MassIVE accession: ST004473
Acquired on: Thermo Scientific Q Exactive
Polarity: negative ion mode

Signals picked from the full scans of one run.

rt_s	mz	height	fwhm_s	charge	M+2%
510	206.950	3.8e4	57	-	-
511	162.960	1.9e5	59	-	-
511	228.932	1.7e5	52	-	-
511	270.943	9.8e4	52	-	-
511	123.989	7.8e4	77	-	-
511	286.974	6.5e4	16	-	-
511	256.996	5.6e4	35	-	-
511	310.935	4.5e4	17	-	-
511	334.897	4.5e4	16	-	-
511	268.925	3.6e4	45	-	-
511	352.946	3.6e4	51	-	-
513	188.939	1.1e5	54	-	-
514	140.963	1.6e5	29	-	-
514	152.996	1.1e5	13	-	-
517	141.071	1.6e5	16	-	-
517	307.068	1.2e5	20	-	-
517	160.062	8.1e4	17	-	-
517	331.029	7.3e4	7	-	-
517	283.023	6.3e4	13	-	-
517	72.008	6.0e4	10	-	-
518	225.065	3.3e5	10	1	-
518	203.176	2.0e5	10	-	-
518	299.071	7.6e4	11	-	-
518	263.038	6.3e4	13	-	-
518	407.173	6.1e4	10	-	-
518	114.936	6.0e4	13	-	-
518	161.036	5.7e4	152	-	-
518	367.089	4.3e4	14	-	-
518	267.233	3.8e4	10	-	-
518	239.060	3.6e4	38	-	-
520	204.080	1.4e5	13	-	-
520	143.071	1.4e5	14	-	-
520	143.021	1.2e5	118	-	-
520	412.126	1.2e5	13	-	-
520	288.060	1.2e5	11	-	-
520	130.066	7.3e4	10	-	-
520	159.093	7.1e4	14	-	-
520	99.926	5.4e4	23	-	-
520	379.045	4.9e4	11	-	-
520	487.113	4.8e4	7	-	-
520	616.215	4.0e4	7	-	-
521	116.929	4.2e5	45	-	-
521	142.066	4.0e5	13	-	-
521	222.030	3.0e5	20	-	-
521	306.084	1.3e5	23	-	-
521	344.027	5.6e4	6	-	-
521	262.023	4.8e4	15	-	-
521	484.102	4.6e4	7	-	-
521	250.982	4.0e4	17	-	-
521	111.045	3.8e4	13	-	-
521	427.119	3.6e4	10	-	-
522	329.151	4.2e5	10	1	-
522	445.092	4.1e5	11	1	34
522	390.144	3.6e5	11	1	-
522	116.035	3.5e5	18	-	-
522	125.899	2.5e5	20	-	-
522	165.142	2.4e5	17	-	-
522	368.162	2.3e5	10	1	-
522	322.061	2.3e5	18	-	-
522	248.054	2.0e5	20	-	-
522	261.041	2.0e5	13	-	-
522	130.051	1.5e5	21	-	-
522	146.061	1.4e5	15	-	-
522	127.897	1.2e5	21	-	-
522	114.936	9.5e4	6	-	-
522	208.935	9.2e4	24	-	-
522	577.205	8.4e4	8	-	-
522	338.037	7.5e4	10	-	-
522	341.031	7.1e4	11	-	-
522	158.939	6.6e4	20	-	-
522	136.862	6.3e4	17	-	-
522	157.077	6.0e4	18	-	-
522	200.174	5.2e4	20	-	-
522	472.146	5.1e4	8	-	-
522	160.936	4.6e4	15	-	-
522	435.115	4.5e4	10	-	-
522	187.061	3.9e4	31	-	-
522	101.040	3.9e4	10	-	-
522	599.187	3.6e4	8	-	-
524	119.050	4.1e5	15	-	-
524	125.900	3.7e5	23	-	-
524	118.066	3.4e5	15	-	-
524	134.865	3.3e5	35	-	-
524	202.990	2.2e5	13	-	-
524	280.013	1.4e5	10	-	-
524	136.863	1.4e5	21	-	-
524	280.050	1.3e5	20	-	-
524	391.125	1.3e5	13	-	-
524	293.176	1.2e5	21	-	-
524	224.027	1.1e5	18	-	-
524	328.078	1.1e5	20	-	-
524	429.154	1.0e5	11	-	-
524	302.107	8.6e4	14	-	-
524	113.024	7.7e4	124	-	-
524	238.040	7.7e4	23	-	-
524	278.001	7.6e4	17	-	-
524	433.136	7.0e4	14	-	-
524	200.048	6.7e4	13	-	-
524	385.070	6.5e4	10	-	-
524	385.109	6.4e4	11	-	-
524	538.194	5.6e4	13	-	-
524	550.149	5.1e4	10	-	-
524	449.084	5.0e4	8	-	-
524	99.047	4.5e4	117	-	-
524	167.107	4.1e4	28	-	-
524	171.020	3.9e4	115	-	-
524	282.008	3.6e4	14	-	-
525	249.049	3.7e5	21	1	-
525	286.067	2.4e5	21	-	-
525	253.033	1.4e5	21	-	-
525	131.071	1.1e5	64	-	-
525	457.097	9.1e4	18	-	-
525	232.069	8.4e4	24	-	-
525	147.947	7.3e4	23	-	-
525	88.998	5.8e4	67	-	-
525	172.142	5.6e4	24	-	-
525	219.077	5.5e4	23	-	-
525	105.979	5.2e4	33	-	-
525	124.040	4.7e4	40	-	-
525	473.128	4.1e4	14	-	-
525	186.056	3.9e4	13	-	-
525	334.152	3.8e4	11	-	-
525	163.063	3.8e4	11	-	-
527	134.866	2.1e5	34	-	-
527	146.046	2.1e5	13	-	-
527	140.964	1.7e5	18	-	-
527	135.971	1.5e5	34	-	-
527	262.049	1.1e5	17	-	-
527	115.004	3.7e4	44	-	-
528	228.205	4.6e4	138	-	-
528	80.917	3.8e4	21	-	-
529	233.057	7.7e4	13	-	-
529	114.936	7.6e4	14	-	-
529	189.070	7.5e4	11	-	-
529	352.039	7.1e4	23	-	-
529	89.051	5.2e4	24	-	-
529	213.015	4.0e4	28	-	-
529	189.077	3.7e4	30	-	-
531	235.974	6.5e4	58	-	-
531	148.952	6.3e4	176	-	-
531	98.949	4.7e4	30	-	-
531	166.014	4.5e4	84	-	-
531	158.989	3.7e4	81	-	-
532	310.029	1.2e5	26	-	-
532	327.995	5.0e4	21	-	-
532	376.001	4.5e4	16	-	-
532	257.240	3.7e4	26	-	-
534	105.989	3.8e5	124	-	-
534	202.029	7.8e4	55	-	-
534	260.083	7.0e4	21	-	-
534	362.054	3.7e4	23	-	-
535	176.983	7.1e4	7	-	-
535	183.005	6.3e4	115	-	-
535	299.006	4.9e4	21	-	-
537	256.996	5.5e4	14	-	-
537	204.913	4.6e4	10	-	-
538	132.982	1.3e5	51	-	-
538	246.981	1.1e5	17	-	-
538	228.932	1.1e5	11	-	-
538	188.939	9.8e4	13	-	-
538	294.904	3.7e4	7	-	-
540	123.989	7.9e4	11	-	-
540	180.926	7.5e4	14	-	-
540	270.942	7.4e4	16	-	-
540	149.047	3.9e4	25	-	-
541	242.078	1.0e5	10	-	-
541	169.087	9.8e4	203	-	-
541	220.996	6.8e4	58	-	-
542	115.070	2.7e5	39	-	-
542	232.979	4.5e4	44	-	-
544	317.148	1.7e5	11	-	-
544	199.055	8.8e4	35	-	-
544	130.117	7.7e4	18	-	-
544	99.009	7.3e4	23	-	-
544	185.118	6.4e4	81	-	-
544	358.113	6.3e4	15	-	-
545	130.071	2.8e5	10	-	-
545	130.109	2.5e5	14	-	-
545	130.102	2.4e5	10	-	-
545	130.066	2.4e5	8	-	-
545	144.030	1.0e5	25	-	-
545	265.148	8.1e4	20	-	-
545	299.138	7.5e4	10	-	-
545	411.107	6.4e4	8	-	-
545	115.921	6.0e4	17	-	-
545	294.010	5.6e4	8	-	-
545	192.105	5.2e4	11	-	-
547	214.070	3.5e5	14	-	-
547	188.046	2.9e5	15	-	-
547	113.061	2.0e5	17	-	-
547	246.066	2.0e5	17	-	-
547	294.094	1.7e5	14	-	-
547	317.102	1.4e5	10	-	-
547	323.157	1.4e5	10	-	-
547	190.043	1.3e5	13	-	-
547	359.150	1.1e5	11	-	-
547	317.140	1.0e5	10	-	-
547	218.094	1.0e5	27	-	-
547	165.078	8.1e4	7	-	-
547	307.047	7.6e4	10	-	-
